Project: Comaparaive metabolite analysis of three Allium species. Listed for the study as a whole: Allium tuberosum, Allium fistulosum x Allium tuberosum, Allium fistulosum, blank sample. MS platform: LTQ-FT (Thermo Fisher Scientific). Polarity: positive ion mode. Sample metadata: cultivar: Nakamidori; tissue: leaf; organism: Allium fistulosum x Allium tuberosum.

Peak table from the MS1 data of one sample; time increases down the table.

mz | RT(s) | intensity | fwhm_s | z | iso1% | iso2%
1101.661 | 1321 | 1.4e4 | 39 | - | - | -
374.144 | 1322 | 5.6e4 | 9 | - | - | -
448.218 | 1324 | 4.2e4 | 7 | - | - | -
628.130 | 1324 | 3.6e4 | 7 | - | - | -
610.305 | 1324 | 1.4e4 | 15 | - | - | -
269.138 | 1326 | 4.5e4 | 7 | - | - | -
412.066 | 1326 | 4.1e4 | 8 | - | - | -
198.185 | 1326 | 2.1e4 | 63 | - | - | -
354.068 | 1328 | 5.8e4 | 17 | - | - | -
315.093 | 1328 | 2.5e4 | 28 | - | - | -
337.041 | 1329 | 7.6e4 | 17 | - | - | -
373.222 | 1329 | 4.9e4 | 24 | - | - | -
241.074 | 1329 | 4.7e4 | 33 | - | - | -
540.947 | 1329 | 2.7e4 | 42 | - | - | -
477.992 | 1329 | 1.6e4 | 17 | - | - | -
266.233 | 1331 | 3.8e4 | 178 | - | - | -
269.102 | 1331 | 1.9e4 | 10 | - | - | -
357.062 | 1333 | 2.8e4 | 89 | - | - | -
945.315 | 1333 | 2.2e4 | 14 | - | - | -
376.028 | 1333 | 1.5e4 | 17 | - | - | -
431.155 | 1334 | 2.1e4 | 9 | - | - | -
241.074 | 1336 | 5.5e4 | 14 | - | - | -
609.218 | 1336 | 4.2e4 | 12 | - | - | -
436.218 | 1336 | 3.4e4 | 9 | - | - | -
473.110 | 1336 | 3.1e4 | 9 | - | - | -
224.012 | 1338 | 8.9e4 | 15 | - | - | -
757.198 | 1338 | 5.5e4 | 9 | - | - | -
419.191 | 1338 | 2.5e4 | 26 | - | - | -
518.112 | 1340 | 8.1e4 | 16 | - | - | -
985.393 | 1340 | 2.0e4 | 10 | - | - | -
333.104 | 1340 | 1.7e4 | 39 | - | - | -
558.920 | 1340 | 1.7e4 | 17 | - | - | -
610.295 | 1341 | 2.2e4 | 12 | - | - | -
376.046 | 1341 | 1.5e4 | 26 | - | - | -
469.354 | 1343 | 3.9e4 | 62 | - | - | -
540.243 | 1343 | 1.9e4 | 10 | - | - | -
475.217 | 1343 | 1.6e4 | 12 | - | - | -
506.202 | 1345 | 5.4e4 | 9 | - | - | -
523.217 | 1345 | 4.6e4 | 9 | - | - | -
395.191 | 1345 | 1.4e4 | 10 | - | - | -
477.233 | 1347 | 1.0e5 | 10 | 1 | 17 | -
531.152 | 1347 | 3.7e4 | 9 | - | - | -
502.080 | 1347 | 3.2e4 | 14 | - | - | -
494.260 | 1347 | 3.2e4 | 9 | - | - | -
540.613 | 1347 | 3.1e4 | 79 | 3 | 96 | -
195.088 | 1347 | 2.7e4 | 69 | - | - | -
919.252 | 1350 | 9.3e4 | 8 | 1 | 65 | -
810.399 | 1350 | 6.6e4 | 213 | - | - | -
386.015 | 1350 | 5.0e4 | 113 | 1 | 17 | -
427.042 | 1350 | 3.9e4 | 32 | - | - | -
376.042 | 1352 | 3.6e4 | 26 | - | - | -
469.353 | 1352 | 3.4e4 | 8 | - | - | -
465.233 | 1353 | 4.8e4 | 7 | - | - | -
609.241 | 1353 | 1.4e4 | 28 | - | - | -
660.102 | 1355 | 5.5e4 | 8 | - | - | -
443.155 | 1355 | 3.6e4 | 10 | - | - | -
375.238 | 1357 | 1.0e5 | 10 | - | - | -
680.126 | 1357 | 4.3e4 | 10 | - | - | -
1131.453 | 1358 | 3.2e4 | 9 | - | - | -
461.154 | 1358 | 1.5e4 | 9 | - | - | -
810.935 | 1360 | 3.2e4 | 20 | - | - | -
773.193 | 1360 | 2.8e4 | 6 | - | - | -
1115.060 | 1362 | 9.3e4 | 8 | - | - | -
949.261 | 1362 | 8.2e4 | 6 | - | - | -
1107.016 | 1362 | 7.0e4 | 8 | - | - | -
579.208 | 1362 | 3.6e4 | 10 | - | - | -
609.218 | 1364 | 2.7e4 | 11 | - | - | -
178.036 | 1364 | 1.6e4 | 8 | - | - | -
1293.503 | 1366 | 5.5e4 | 8 | 1 | 64 | -
491.970 | 1366 | 4.7e4 | 9 | - | - | -
674.215 | 1366 | 3.9e4 | 13 | - | - | -
491.176 | 1366 | 3.0e4 | 11 | - | - | -
391.284 | 1366 | 1.8e4 | 42 | - | - | -
385.044 | 1368 | 4.3e4 | 11 | - | - | -
178.036 | 1368 | 2.5e4 | 5 | - | - | -
492.244 | 1370 | 1.0e5 | 9 | - | - | -
457.207 | 1370 | 8.6e4 | 9 | - | - | -
475.217 | 1370 | 8.1e4 | 9 | - | - | -
502.080 | 1370 | 5.7e4 | 15 | - | - | -
529.137 | 1370 | 3.9e4 | 7 | - | - | -
610.294 | 1370 | 2.3e4 | 18 | - | - | -
611.168 | 1370 | 1.9e4 | 24 | - | - | -
518.112 | 1371 | 4.0e4 | 11 | - | - | -
376.043 | 1371 | 3.2e4 | 17 | - | - | -
378.039 | 1373 | 3.1e4 | 61 | - | - | -
208.082 | 1373 | 1.8e4 | 39 | - | - | -
459.222 | 1375 | 4.9e4 | 36 | - | - | -
519.318 | 1375 | 4.6e4 | 7 | - | - | -
514.137 | 1375 | 4.2e4 | 11 | - | - | -
436.218 | 1375 | 3.2e4 | 17 | - | - | -
337.041 | 1375 | 2.5e4 | 9 | - | - | -
1103.704 | 1375 | 1.8e4 | 26 | - | - | -
333.104 | 1375 | 1.6e4 | 9 | - | - | -
249.206 | 1378 | 3.5e4 | 25 | - | - | -
315.093 | 1378 | 2.6e4 | 47 | - | - | -
275.026 | 1380 | 5.2e4 | 8 | - | - | -
810.933 | 1382 | 3.4e4 | 12 | - | - | -
509.199 | 1382 | 2.8e4 | 7 | - | - | -
178.035 | 1384 | 1.0e5 | 5 | - | - | -
610.294 | 1384 | 2.5e4 | 18 | - | - | -
376.032 | 1384 | 1.9e4 | 35 | - | - | -
385.044 | 1385 | 5.4e4 | 10 | - | - | -
522.017 | 1385 | 4.1e4 | 23 | - | - | -
628.194 | 1385 | 2.0e4 | 21 | - | - | -
610.305 | 1385 | 1.4e4 | 52 | - | - | -
491.970 | 1387 | 4.2e4 | 12 | - | - | -
396.995 | 1387 | 3.7e4 | 16 | - | - | -
625.176 | 1389 | 5.7e4 | 7 | - | - | -
401.974 | 1389 | 3.6e4 | 19 | - | - | -
409.206 | 1389 | 3.3e4 | 14 | - | - | -
137.009 | 1389 | 2.7e4 | 14 | - | - | -
810.379 | 1390 | 3.0e4 | 32 | 2 | 110 | -
611.234 | 1390 | 1.7e4 | 18 | - | - | -
502.080 | 1392 | 6.5e4 | 9 | - | - | -
142.097 | 1392 | 4.8e4 | 26 | - | - | -
452.228 | 1392 | 4.8e4 | 6 | - | - | -
463.128 | 1392 | 2.1e4 | 24 | - | - | -
235.176 | 1392 | 1.6e4 | 24 | - | - | -
275.026 | 1394 | 7.0e4 | 7 | - | - | -
969.397 | 1396 | 6.4e4 | 9 | - | - | -
509.199 | 1396 | 3.5e4 | 11 | - | - | -
195.088 | 1396 | 2.7e4 | 23 | - | - | -
558.585 | 1396 | 2.3e4 | 29 | - | - | -
376.042 | 1398 | 3.3e4 | 17 | - | - | -
382.029 | 1398 | 1.5e4 | 32 | - | - | -
309.998 | 1398 | 1.4e4 | 13 | - | - | -
241.075 | 1400 | 6.0e4 | 11 | - | - | -
537.149 | 1400 | 2.6e4 | 33 | - | - | -
337.041 | 1401 | 4.9e4 | 11 | - | - | -
810.090 | 1401 | 4.0e4 | 8 | - | - | -
315.093 | 1401 | 3.6e4 | 14 | - | - | -
1079.470 | 1401 | 3.6e4 | 8 | 3 | 171 | -
224.012 | 1403 | 9.6e4 | 6 | - | - | -
275.026 | 1403 | 7.8e4 | 9 | - | - | -
354.068 | 1403 | 4.4e4 | 8 | - | - | -
810.340 | 1403 | 4.3e4 | 16 | - | - | -
320.084 | 1403 | 2.9e4 | 12 | - | - | -
355.138 | 1403 | 2.2e4 | 13 | - | - | -
945.314 | 1403 | 2.0e4 | 8 | - | - | -
419.191 | 1404 | 6.7e4 | 8 | - | - | -
510.327 | 1404 | 1.5e4 | 20 | - | - | -
496.218 | 1406 | 3.4e4 | 11 | - | - | -
540.947 | 1406 | 2.7e4 | 39 | - | - | -
449.108 | 1407 | 7.7e4 | 8 | - | - | -
444.038 | 1407 | 6.1e4 | 8 | - | - | -
452.228 | 1407 | 4.4e4 | 11 | - | - | -
1495.693 | 1407 | 2.2e4 | 9 | - | - | -
681.585 | 1407 | 1.7e4 | 8 | - | - | -
811.383 | 1407 | 1.6e4 | 31 | - | - | -
373.222 | 1409 | 2.5e4 | 12 | - | - | -
811.437 | 1409 | 1.9e4 | 31 | - | - | -
1197.630 | 1409 | 1.8e4 | 8 | - | - | -
609.217 | 1410 | 5.2e4 | 20 | - | - | -
580.333 | 1410 | 4.1e4 | 11 | - | - | -
346.132 | 1410 | 2.0e4 | 22 | - | - | -
241.074 | 1412 | 7.5e4 | 18 | - | - | -
610.295 | 1412 | 2.4e4 | 28 | - | - | -
810.873 | 1414 | 2.5e4 | 13 | - | - | -
646.772 | 1416 | 6.1e4 | 11 | - | - | -
242.074 | 1416 | 1.4e4 | 19 | - | - | -
385.044 | 1420 | 6.4e4 | 11 | - | - | -
386.015 | 1420 | 5.5e4 | 39 | - | - | -
540.612 | 1420 | 3.0e4 | 12 | - | - | -
459.223 | 1421 | 1.0e5 | 16 | 1 | 20 | -
1228.636 | 1423 | 6.7e4 | 6 | - | - | -
885.487 | 1423 | 3.2e4 | 8 | - | - | -
647.264 | 1423 | 3.0e4 | 6 | - | - | -
653.780 | 1425 | 1.0e5 | 8 | 2 | 89 | -
241.074 | 1425 | 9.1e4 | 37 | - | - | -
1194.561 | 1425 | 7.5e4 | 10 | - | - | -
810.903 | 1425 | 6.5e4 | 10 | - | - | -
379.038 | 1425 | 5.9e4 | 122 | - | - | -
1193.678 | 1425 | 2.9e4 | 8 | 1 | 81 | -
302.020 | 1425 | 2.3e4 | 39 | - | - | -
195.088 | 1425 | 2.3e4 | 33 | - | - | -
628.195 | 1425 | 1.5e4 | 12 | - | - | -
532.676 | 1427 | 3.5e4 | 8 | - | - | -
378.029 | 1427 | 1.7e4 | 76 | - | - | -
971.382 | 1430 | 7.4e4 | 10 | - | - | -
388.161 | 1430 | 7.3e4 | 10 | - | - | -
275.026 | 1430 | 7.1e4 | 10 | - | - | -
1023.318 | 1430 | 5.1e4 | 8 | - | - | -
377.041 | 1430 | 4.8e4 | 146 | - | - | -
376.042 | 1430 | 3.6e4 | 47 | - | - | -
590.094 | 1430 | 3.2e4 | 8 | - | - | -
425.053 | 1430 | 2.8e4 | 10 | - | - | -
384.129 | 1430 | 2.5e4 | 8 | - | - | -
382.029 | 1430 | 2.1e4 | 44 | - | - | -
1103.703 | 1430 | 1.9e4 | 58 | - | - | -
463.131 | 1430 | 1.8e4 | 21 | - | - | -
224.186 | 1430 | 1.6e4 | 37 | - | - | -
544.128 | 1431 | 9.5e4 | 12 | - | - | -
249.206 | 1431 | 4.3e4 | 166 | - | - | -
376.032 | 1431 | 2.3e4 | 47 | - | - | -
432.021 | 1431 | 1.4e4 | 26 | - | - | -
142.097 | 1433 | 6.5e4 | 30 | - | - | -
190.071 | 1433 | 2.0e4 | 70 | - | - | -
142.098 | 1437 | 4.6e4 | 20 | - | - | -
475.217 | 1437 | 4.0e4 | 8 | - | - | -
378.040 | 1437 | 2.7e4 | 26 | - | - | -
499.735 | 1439 | 4.5e4 | 8 | - | - | -
457.207 | 1439 | 2.5e4 | 18 | - | - | -
198.185 | 1439 | 1.7e4 | 47 | - | - | -
1212.640 | 1441 | 8.8e4 | 8 | 1 | 49 | -
609.291 | 1441 | 8.3e4 | 42 | - | - | -
625.771 | 1441 | 3.4e4 | 8 | - | - | -
282.101 | 1444 | 4.1e4 | 86 | - | - | -
812.419 | 1446 | 2.0e4 | 23 | - | - | -
462.094 | 1447 | 3.5e4 | 7 | - | - | -
692.074 | 1447 | 3.4e4 | 10 | - | - | -
223.064 | 1449 | 2.5e4 | 64 | - | - | -
387.015 | 1449 | 1.7e4 | 45 | - | - | -
461.224 | 1451 | 1.7e4 | 12 | - | - | -
554.176 | 1451 | 1.6e4 | 52 | - | - | -
680.198 | 1453 | 5.0e4 | 10 | - | - | -
627.243 | 1453 | 3.3e4 | 7 | - | - | -
535.108 | 1454 | 3.6e4 | 6 | - | - | -
385.044 | 1454 | 2.0e4 | 8 | - | - | -
461.250 | 1454 | 1.7e4 | 10 | - | - | -
380.037 | 1454 | 1.4e4 | 69 | - | - | -
302.021 | 1456 | 2.4e4 | 9 | - | - | -
198.185 | 1456 | 1.7e4 | 22 | - | - | -
224.186 | 1456 | 1.6e4 | 19 | - | - | -
241.074 | 1459 | 9.1e4 | 17 | - | - | -
386.015 | 1459 | 7.7e4 | 103 | - | - | -
315.093 | 1459 | 4.5e4 | 61 | - | - | -
540.613 | 1459 | 2.7e4 | 60 | - | - | -
556.184 | 1459 | 2.4e4 | 9 | - | - | -
470.357 | 1459 | 1.6e4 | 15 | - | - | -
432.021 | 1461 | 1.7e4 | 27 | - | - | -
427.042 | 1465 | 4.8e4 | 83 | - | - | -
419.191 | 1465 | 2.4e4 | 38 | - | - | -
308.000 | 1465 | 1.5e4 | 12 | - | - | -
241.074 | 1470 | 8.6e4 | 10 | - | - | -
142.097 | 1470 | 4.8e4 | 19 | - | - | -
810.935 | 1470 | 3.7e4 | 48 | - | - | -
609.291 | 1473 | 8.6e4 | 14 | - | - | -
357.062 | 1473 | 5.8e4 | 99 | - | - | -
389.112 | 1473 | 1.6e4 | 12 | - | - | -
460.070 | 1475 | 8.8e4 | 9 | - | - | -
593.150 | 1475 | 2.1e4 | 26 | - | - | -
480.280 | 1477 | 8.8e4 | 9 | 1 | 27 | -
357.063 | 1478 | 5.4e4 | 10 | - | - | -
599.226 | 1480 | 5.5e4 | 8 | - | - | -
469.354 | 1482 | 4.8e4 | 161 | - | - | -
463.254 | 1482 | 4.7e4 | 12 | - | - | -
142.097 | 1482 | 4.5e4 | 23 | - | - | -
810.844 | 1482 | 1.4e4 | 20 | - | - | -
671.421 | 1483 | 3.2e4 | 10 | - | - | -
810.376 | 1486 | 3.6e4 | 101 | - | - | -
1268.470 | 1486 | 2.8e4 | 11 | - | - | -
661.196 | 1486 | 2.2e4 | 6 | - | - | -
376.032 | 1486 | 1.9e4 | 54 | - | - | -
178.035 | 1488 | 4.0e4 | 15 | - | - | -
669.101 | 1488 | 2.0e4 | 8 | - | - | -
811.453 | 1488 | 1.6e4 | 29 | - | - | -
428.042 | 1488 | 1.5e4 | 27 | - | - | -
810.399 | 1490 | 7.8e4 | 209 | - | - | -
475.160 | 1490 | 4.0e4 | 8 | - | - | -
533.129 | 1490 | 2.7e4 | 34 | - | - | -
654.239 | 1490 | 2.5e4 | 8 | - | - | -
1113.439 | 1491 | 4.5e4 | 8 | - | - | -
376.042 | 1493 | 3.2e4 | 35 | - | - | -
457.207 | 1493 | 3.0e4 | 14 | - | - | -
544.061 | 1493 | 2.6e4 | 12 | - | - | -
811.437 | 1493 | 1.9e4 | 135 | - | - | -
787.208 | 1495 | 7.1e4 | 9 | - | - | -
282.101 | 1495 | 3.9e4 | 30 | - | - | -
812.418 | 1495 | 1.7e4 | 35 | - | - | -
241.075 | 1496 | 1.0e5 | 9 | - | - | -
459.222 | 1496 | 9.7e4 | 14 | 1 | 26 | -
595.195 | 1496 | 5.7e4 | 9 | - | - | -
208.082 | 1496 | 2.5e4 | 52 | - | - | -
476.249 | 1496 | 2.4e4 | 9 | - | - | -
382.029 | 1496 | 1.7e4 | 10 | - | - | -
142.097 | 1498 | 5.0e4 | 24 | - | - | -
580.166 | 1498 | 3.2e4 | 24 | - | - | -
610.294 | 1498 | 2.4e4 | 54 | - | - | -
810.342 | 1498 | 1.7e4 | 54 | - | - | -
811.381 | 1498 | 1.7e4 | 32 | - | - | -
316.092 | 1498 | 1.5e4 | 56 | - | - | -
1267.468 | 1502 | 4.1e4 | 10 | - | - | -
661.196 | 1502 | 3.0e4 | 9 | - | - | -
563.140 | 1503 | 6.3e4 | 30 | - | - | -
461.238 | 1503 | 5.2e4 | 10 | - | - | -
515.157 | 1503 | 2.3e4 | 7 | - | - | -
658.085 | 1505 | 2.1e4 | 10 | - | - | -
810.846 | 1505 | 1.9e4 | 15 | - | - | -
810.433 | 1507 | 5.0e4 | 553 | - | - | -
427.042 | 1507 | 4.6e4 | 55 | - | - | -
544.127 | 1508 | 4.9e4 | 19 | - | - | -
554.168 | 1510 | 2.8e4 | 7 | - | - | -
463.131 | 1510 | 1.9e4 | 59 | - | - | -
811.371 | 1510 | 1.8e4 | 42 | - | - | -
540.612 | 1512 | 2.9e4 | 27 | - | - | -
470.357 | 1512 | 1.5e4 | 29 | - | - | -
609.240 | 1512 | 1.4e4 | 19 | - | - | -
190.071 | 1513 | 1.8e4 | 12 | - | - | -
628.074 | 1513 | 1.4e4 | 17 | - | - | -
235.182 | 1517 | 2.8e4 | 15 | - | - | -
818.413 | 1517 | 1.9e4 | 22 | - | - | -
333.104 | 1518 | 3.2e4 | 67 | - | - | -
223.064 | 1518 | 1.8e4 | 7 | - | - | -
486.140 | 1520 | 3.4e4 | 10 | - | - | -
436.218 | 1522 | 9.7e4 | 17 | - | - | -
473.111 | 1522 | 9.3e4 | 12 | 1 | 15 | -
610.294 | 1522 | 2.8e4 | 41 | - | - | -
195.088 | 1522 | 2.3e4 | 123 | - | - | -
357.062 | 1523 | 6.4e4 | 29 | - | - | -
638.151 | 1523 | 3.1e4 | 8 | - | - | -
208.082 | 1523 | 2.3e4 | 29 | - | - | -
431.081 | 1523 | 2.3e4 | 12 | - | - | -
387.015 | 1523 | 1.8e4 | 36 | - | - | -
609.195 | 1523 | 1.4e4 | 23 | - | - | -
1070.100 | 1525 | 7.2e4 | 7 | 1 | 60 | -
1070.433 | 1525 | 6.6e4 | 8 | - | - | -
142.097 | 1525 | 5.1e4 | 24 | - | - | -
1070.064 | 1525 | 2.9e4 | 12 | - | - | -
302.020 | 1525 | 2.5e4 | 99 | - | - | -
456.110 | 1525 | 2.3e4 | 7 | - | - | -
811.106 | 1525 | 2.1e4 | 38 | - | - | -
609.291 | 1527 | 9.0e4 | 55 | - | - | -
236.184 | 1527 | 4.4e4 | 44 | - | - | -
805.330 | 1527 | 3.5e4 | 7 | - | - | -
514.137 | 1527 | 3.0e4 | 12 | - | - | -
1070.831 | 1527 | 2.7e4 | 11 | - | - | -
476.249 | 1527 | 2.3e4 | 7 | - | - | -
359.747 | 1527 | 2.3e4 | 26 | - | - | -
459.223 | 1528 | 3.7e4 | 12 | - | - | -
810.342 | 1528 | 3.0e4 | 26 | 1 | 34 | -
1105.415 | 1530 | 9.0e4 | 13 | 1 | 64 | -
810.106 | 1530 | 6.3e4 | 47 | - | - | -
810.861 | 1530 | 3.3e4 | 23 | - | - | -
1105.385 | 1530 | 2.1e4 | 11 | - | - | -
540.613 | 1532 | 3.5e4 | 16 | - | - | -
419.191 | 1532 | 2.8e4 | 33 | - | - | -
369.013 | 1534 | 9.6e4 | 11 | - | - | -
810.357 | 1534 | 8.5e4 | 30 | - | - | -
142.097 | 1534 | 5.4e4 | 8 | - | - | -
386.040 | 1534 | 3.4e4 | 11 | - | - | -
463.959 | 1534 | 3.3e4 | 11 | - | - | -
242.074 | 1534 | 2.3e4 | 74 | - | - | -
895.361 | 1536 | 8.8e4 | 10 | 1 | 45 | -
609.181 | 1536 | 6.8e4 | 10 | 1 | 20 | -
178.035 | 1536 | 3.0e4 | 19 | - | - | -
269.813 | 1536 | 2.3e4 | 21 | - | - | -
809.855 | 1538 | 4.0e4 | 21 | - | - | -
1103.703 | 1540 | 2.6e4 | 38 | - | - | -
382.029 | 1540 | 2.5e4 | 28 | - | - | -
223.064 | 1542 | 3.3e4 | 100 | - | - | -
456.129 | 1543 | 7.0e4 | 10 | - | - | -
810.606 | 1543 | 4.8e4 | 47 | - | - | -
376.042 | 1543 | 4.3e4 | 58 | - | - | -
378.039 | 1543 | 3.2e4 | 69 | - | - | -
812.417 | 1543 | 2.5e4 | 13 | - | - | -
215.850 | 1543 | 1.7e4 | 23 | - | - | -
611.287 | 1545 | 5.0e4 | 219 | - | - | -
142.098 | 1545 | 4.6e4 | 15 | - | - | -
198.185 | 1545 | 2.3e4 | 54 | - | - | -
391.284 | 1545 | 2.1e4 | 25 | - | - | -
554.176 | 1545 | 1.5e4 | 17 | - | - | -
951.387 | 1547 | 7.6e4 | 8 | - | - | -
224.012 | 1549 | 7.9e4 | 34 | - | - | -
282.101 | 1549 | 5.5e4 | 35 | - | - | -
309.998 | 1549 | 1.6e4 | 29 | - | - | -
1070.436 | 1549 | 1.5e4 | 13 | - | - | -
369.013 | 1551 | 7.2e4 | 11 | - | - | -
442.280 | 1551 | 7.2e4 | 10 | - | - | -
386.040 | 1553 | 2.8e4 | 7 | - | - | -
1071.464 | 1553 | 2.2e4 | 17 | - | - | -
418.280 | 1555 | 4.1e4 | 11 | - | - | -
266.232 | 1557 | 4.3e4 | 154 | - | - | -
1133.537 | 1557 | 2.9e4 | 13 | - | - | -
563.140 | 1557 | 2.8e4 | 36 | - | - | -
142.097 | 1559 | 5.2e4 | 11 | - | - | -
757.197 | 1559 | 3.6e4 | 8 | - | - | -
1120.729 | 1559 | 1.9e4 | 76 | - | - | -
486.270 | 1561 | 7.8e4 | 8 | - | - | -
461.238 | 1561 | 6.3e4 | 8 | - | - | -
554.168 | 1561 | 4.4e4 | 8 | - | - | -
476.249 | 1561 | 4.1e4 | 10 | - | - | -
466.265 | 1561 | 2.8e4 | 11 | - | - | -
681.576 | 1561 | 2.3e4 | 12 | - | - | -
269.810 | 1561 | 2.1e4 | 65 | - | - | -
462.270 | 1563 | 3.7e4 | 8 | - | - | -
549.163 | 1563 | 2.8e4 | 8 | - | - | -
441.212 | 1563 | 2.4e4 | 8 | - | - | -
1147.063 | 1563 | 2.4e4 | 12 | - | - | -
436.218 | 1565 | 5.7e4 | 12 | - | - | -
419.191 | 1565 | 5.0e4 | 12 | - | - | -
473.111 | 1565 | 4.7e4 | 8 | - | - | -
376.032 | 1565 | 1.9e4 | 47 | - | - | -
380.036 | 1565 | 1.7e4 | 27 | - | - | -
249.206 | 1566 | 4.1e4 | 46 | - | - | -
539.618 | 1566 | 2.5e4 | 48 | - | - | -
142.097 | 1568 | 5.2e4 | 19 | - | - | -
359.748 | 1572 | 2.0e4 | 40 | - | - | -
227.983 | 1572 | 1.9e4 | 44 | - | - | -
818.915 | 1574 | 2.3e4 | 59 | - | - | -
315.093 | 1576 | 7.4e4 | 121 | - | - | -
